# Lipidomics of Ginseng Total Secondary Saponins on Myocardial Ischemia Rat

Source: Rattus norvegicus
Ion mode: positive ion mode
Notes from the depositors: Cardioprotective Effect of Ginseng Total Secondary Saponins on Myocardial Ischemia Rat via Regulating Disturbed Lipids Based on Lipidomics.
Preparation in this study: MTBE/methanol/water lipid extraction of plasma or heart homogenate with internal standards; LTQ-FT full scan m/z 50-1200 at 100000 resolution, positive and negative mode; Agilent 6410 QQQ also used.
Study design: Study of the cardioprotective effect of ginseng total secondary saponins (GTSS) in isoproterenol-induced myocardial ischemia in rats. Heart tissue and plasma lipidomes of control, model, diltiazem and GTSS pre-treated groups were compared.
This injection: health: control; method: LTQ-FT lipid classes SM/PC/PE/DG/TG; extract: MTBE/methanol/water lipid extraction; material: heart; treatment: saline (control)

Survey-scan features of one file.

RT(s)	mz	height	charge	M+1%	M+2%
816	974.750	3.8e4	1	60	-
816	814.577	1.4e4	-	-	-
816	640.586	9.9e3	-	-	-
820	841.715	9.4e3	-	-	-
820	783.571	5.9e3	-	-	-
821	815.699	5.9e5	1	47	13
821	837.681	4.8e4	1	53	-
821	407.850	1.4e4	-	-	-
821	853.654	1.3e4	-	-	-
822	768.553	9.9e3	-	-	-
823	622.613	5.0e4	1	39	-
824	648.628	6.5e4	1	39	-
824	630.618	1.2e4	-	-	-
824	670.610	9.8e3	-	-	-
824	792.554	9.5e3	-	-	-
824	844.681	2.1e4	1	72	-
827	682.597	5.5e4	1	39	-
827	708.613	2.1e4	-	-	-
827	656.582	1.3e4	-	-	-
829	809.622	1.0e4	-	-	-
829	812.697	9.9e3	1	76	-
829	905.681	5.1e3	-	-	-
829	793.557	3.1e3	-	-	-
830	622.576	4.6e4	1	42	-
830	643.506	1.7e4	1	38	-
830	830.718	1.1e4	-	-	-
831	627.532	5.5e3	-	-	-
833	829.715	2.9e4	-	-	-
833	618.618	1.2e4	-	-	-
833	848.631	9.5e3	-	-	-
834	636.628	3.9e4	1	45	-
844	650.644	3.1e4	-	-	-
845	812.653	1.7e6	1	58	16
845	795.628	1.4e5	1	63	-
845	817.610	7.0e4	1	56	-
845	833.584	6.7e4	1	52	-
845	863.665	4.9e4	1	73	-
845	406.327	4.7e4	2	57	-
846	814.577	4.1e4	1	56	-
847	812.567	7.9e3	-	-	-
848	797.635	2.1e4	-	-	-
850	701.493	4.3e4	1	32	-
850	837.710	2.0e4	-	-	-
850	696.538	1.2e4	-	-	-
855	862.749	7.1e3	-	-	-
856	964.900	1.9e4	1	64	-
856	718.537	1.2e4	-	-	-
856	664.660	6.1e3	-	-	-
857	1006.782	7.2e3	-	-	-
860	871.738	5.6e3	-	-	-
861	888.765	1.5e4	1	46	-
861	914.780	6.7e3	1	68	-
861	909.694	6.3e3	-	-	-
861	403.233	6.2e3	-	-	-
861	893.720	6.1e3	-	-	-
861	681.517	4.0e3	-	-	-
864	786.600	9.2e3	1	50	-
864	793.556	3.7e3	-	-	-
868	768.553	9.4e3	-	-	-
868	792.553	8.5e3	-	-	-
868	738.660	6.7e3	-	-	-
868	764.676	6.1e3	-	-	-
869	927.661	4.6e3	-	-	-
871	758.569	4.9e3	-	-	-
871	843.727	4.8e3	-	-	-
872	894.754	2.7e4	1	74	-
872	811.603	6.3e3	-	-	-
872	679.489	3.0e3	-	-	-
873	868.738	9.0e3	1	55	-
873	915.680	5.7e3	-	-	-
873	944.772	2.8e3	-	-	-
882	902.779	6.0e3	-	-	-
883	880.717	2.1e5	1	67	24
883	901.646	2.8e4	1	68	17
883	885.672	2.1e4	1	69	-
883	863.691	1.5e4	1	67	-
883	931.729	1.1e4	-	-	-
883	928.795	3.5e3	-	-	-
886	811.604	6.6e3	-	-	-
886	769.557	4.4e3	-	-	-
886	697.541	4.3e3	-	-	-
886	916.796	4.2e3	-	-	-
890	894.753	8.5e3	-	-	-
891	921.773	8.1e3	-	-	-
894	679.511	8.5e4	1	36	-
894	844.738	6.3e4	1	72	18
894	818.723	3.6e4	1	65	-
894	891.683	2.1e4	1	59	-
894	920.770	1.8e4	-	-	-
894	792.707	1.6e4	1	35	-
894	815.580	1.4e4	1	38	-
894	865.668	1.2e4	-	-	-
894	946.785	9.1e3	-	-	-
894	766.692	8.2e3	-	-	-
894	849.692	6.6e3	-	-	-
894	922.706	5.5e3	-	-	-
894	830.551	3.8e3	-	-	-
895	896.769	1.4e5	1	60	18
895	870.754	9.9e4	1	69	22
895	792.595	4.7e4	1	50	-
895	917.699	2.2e4	1	74	-
895	809.622	1.8e4	1	45	-
895	696.537	1.3e4	-	-	-
895	875.710	1.1e4	1	85	-
895	717.467	8.5e3	-	-	-
896	901.726	1.6e4	-	-	-
898	893.773	1.4e4	1	63	-
898	905.680	6.8e3	-	-	-
898	927.661	6.4e3	-	-	-
898	681.518	5.7e3	-	-	-
908	904.796	2.0e4	1	41	-
908	811.604	1.2e4	1	28	-
908	930.811	1.1e4	-	-	-
908	858.754	9.8e3	1	73	-
908	884.769	7.9e3	-	-	-
908	832.739	6.8e3	-	-	-
908	878.780	6.6e3	-	-	-
908	813.658	5.4e3	-	-	-
911	782.568	1.1e4	1	46	-
911	931.815	5.5e3	-	-	-
911	806.568	3.7e3	-	-	-
912	922.785	2.8e4	1	64	-
912	810.600	1.8e4	-	-	-
912	786.600	1.3e4	1	43	-
912	760.585	5.5e3	-	-	-
912	918.703	5.5e3	-	-	-
915	943.714	5.2e3	-	-	-
921	846.754	2.2e5	1	59	21
921	820.738	1.1e5	1	64	15
921	893.699	2.9e4	1	70	-
921	794.723	2.4e4	1	71	-
921	867.683	1.4e4	-	-	-
921	948.801	8.7e3	-	-	-
922	872.769	4.2e5	1	58	19
922	851.709	1.1e4	-	-	-
922	436.385	1.0e4	-	-	-
923	898.785	2.8e5	1	65	21
923	903.740	1.4e4	-	-	-
924	877.725	2.3e4	1	44	-
926	696.538	7.1e3	-	-	-
927	919.715	2.0e4	1	64	-
927	868.687	4.0e3	-	-	-
931	702.496	5.1e3	-	-	-
933	950.817	7.2e3	1	59	-
934	834.754	1.5e4	1	66	-
934	782.569	5.6e3	-	-	-
934	811.603	5.4e3	-	-	-
935	860.770	2.6e4	-	-	-
937	881.699	4.5e3	-	-	-
937	856.686	2.7e3	-	-	-
938	861.773	1.2e4	1	31	-
939	924.801	2.6e4	1	64	17
939	886.785	1.9e4	1	49	18
939	718.537	5.9e3	-	-	-
939	808.738	5.3e3	-	-	-
939	812.655	4.3e3	-	-	-
939	792.552	4.0e3	-	-	-
939	768.553	3.0e3	-	-	-
940	935.819	1.9e4	1	64	32
940	945.730	4.5e3	1	82	-
940	940.774	3.8e3	-	-	-
940	929.758	3.3e3	-	-	-
941	956.749	7.0e3	1	44	-
946	782.569	4.5e3	-	-	-
948	869.699	2.6e4	-	-	-
949	854.728	1.2e4	-	-	-
951	679.511	9.8e4	1	41	-
951	792.595	7.1e4	1	44	-
951	796.738	2.2e4	1	70	-
952	848.769	4.5e5	1	56	18
952	822.754	1.1e5	1	48	15
952	876.792	1.1e5	1	17	-
952	902.807	5.2e4	-	-	-
952	895.715	3.4e4	-	-	-
952	814.577	3.2e4	-	-	-
952	879.741	3.0e4	-	-	-
952	809.621	2.1e4	1	71	-
952	870.703	1.6e4	-	-	-
952	875.752	1.1e4	-	-	-
952	905.678	1.1e4	-	-	-
955	874.785	5.8e5	1	63	-
955	900.800	3.2e5	1	58	-
955	853.725	2.0e4	-	-	-
955	696.537	1.6e4	-	-	-
955	906.759	7.6e3	-	-	-
956	896.718	1.9e4	-	-	-
956	880.744	1.4e4	-	-	-
959	921.731	2.0e4	-	-	-
964	927.820	8.6e3	-	-	-
972	862.785	2.4e4	1	51	21
972	888.801	2.2e4	1	65	19
972	836.770	1.0e4	1	64	-
972	810.754	6.8e3	-	-	-
972	914.817	4.7e3	1	62	-
973	810.600	6.5e3	-	-	-
973	813.657	3.8e3	-	-	-
975	872.770	3.8e3	-	-	-
976	702.497	7.9e3	-	-	-
976	812.655	5.6e3	-	-	-
976	718.537	5.0e3	-	-	-
976	928.823	2.8e3	-	-	-
979	786.601	4.5e3	-	-	-
979	782.569	3.5e3	-	-	-
979	792.554	2.8e3	-	-	-
985	830.550	4.3e3	-	-	-
986	871.714	1.6e4	1	71	-
987	815.579	1.4e4	-	-	-
988	907.772	1.1e4	-	-	-
989	850.785	3.2e5	1	55	17
989	679.511	7.9e4	1	43	-
989	696.538	1.9e4	-	-	-
989	809.622	1.7e4	-	-	-
989	855.740	1.5e4	-	-	-
989	577.519	1.1e4	-	-	-
989	438.401	1.0e4	-	-	-
990	876.801	4.2e5	1	60	17
990	902.816	1.8e5	1	65	23
990	824.769	9.9e4	1	56	18
990	897.730	3.2e4	1	52	-
990	881.756	2.2e4	1	82	-
990	928.832	1.7e4	-	-	-
992	856.743	1.0e4	-	-	-
994	793.598	1.9e4	-	-	-
994	923.745	1.4e4	1	72	-
998	814.577	3.5e4	-	-	-
998	905.679	8.0e3	-	-	-
998	810.625	7.8e3	-	-	-
999	908.777	7.6e3	-	-	-
1000	681.518	3.9e3	-	-	-
1005	900.801	2.7e3	-	-	-
1007	810.600	3.9e3	-	-	-
1008	718.538	4.3e3	-	-	-
1009	890.817	1.3e4	1	68	22
1009	864.801	1.3e4	1	49	-
1009	838.785	6.6e3	1	73	-
1009	403.233	4.6e3	-	-	-
1009	812.654	4.6e3	-	-	-
1009	566.427	3.8e3	-	-	-
1009	848.770	3.5e3	1	73	-
1009	917.835	3.3e3	-	-	-
1009	429.240	3.1e3	-	-	-
1009	885.730	2.9e3	-	-	-
1015	590.237	6.4e3	-	-	-
1015	916.833	4.1e3	-	-	-
1016	441.189	3.1e3	-	-	-
1019	813.657	2.9e3	-	-	-
1028	679.511	6.0e4	1	44	7
1028	792.595	3.4e4	-	-	-
1028	701.493	3.1e4	1	33	8
1028	815.581	1.3e4	-	-	-
1028	696.537	8.9e3	-	-	-
1028	717.467	7.6e3	1	40	-
1028	830.551	3.8e3	-	-	-
1029	930.848	1.2e4	1	70	-
1029	925.761	1.1e4	1	72	-
1029	927.662	6.0e3	-	-	-
1029	878.779	3.1e3	-	-	-
1030	883.772	1.1e4	1	68	21
1030	873.730	6.1e3	1	75	-
1031	878.816	1.2e5	1	61	20
1031	852.801	6.6e4	1	55	17
1031	899.746	1.8e4	1	54	-
1031	909.788	8.5e3	1	49	-
1031	794.602	3.7e3	-	-	-
1032	904.832	7.9e4	1	59	20
1032	857.756	5.4e3	1	70	-
1032	879.788	4.0e3	-	-	-
1032	906.683	3.1e3	-	-	-
1033	809.621	1.1e4	1	47	-
1033	857.832	9.8e3	1	74	-
1034	403.233	6.6e3	-	-	-
1034	697.541	4.7e3	-	-	-
1034	928.665	4.2e3	-	-	-
1034	439.408	3.0e3	-	-	-
1043	850.786	3.7e3	-	-	-
1049	718.537	3.3e3	-	-	-
1051	892.833	3.4e3	-	-	-
1051	866.817	3.3e3	-	-	-
1056	425.215	4.4e3	-	-	-
1056	874.786	3.9e3	-	-	-
1070	933.868	3.6e3	-	-	-
1070	703.500	3.2e3	-	-	-
1075	906.848	2.4e4	1	57	24
1075	880.832	1.8e4	1	66	21
1075	932.864	6.4e3	-	-	-
1075	566.427	2.7e3	-	-	-
1078	927.777	2.9e3	1	90	-
1092	850.786	3.6e3	-	-	-
1100	877.804	3.5e3	-	-	-
1102	848.770	2.9e3	-	-	-
1119	934.879	4.0e3	-	-	-
1124	1061.961	4.4e3	-	-	-
1124	908.864	3.5e3	1	69	-
1124	810.626	3.1e3	-	-	-
1131	441.189	5.3e3	-	-	-
1149	803.542	2.8e3	-	-	-
1179	429.240	3.1e3	-	-	-
1188	441.189	5.9e3	-	-	-
1223	425.215	3.8e3	-	-	-
1223	815.581	2.7e3	-	-	-
1251	429.240	3.2e3	-	-	-
1287	425.215	3.5e3	-	-	-
1324	441.189	5.8e3	-	-	-
1395	425.215	2.9e3	-	-	-
1396	793.599	3.5e3	-	-	-
1425	425.215	2.9e3	-	-	-
1426	793.599	3.1e3	-	-	-
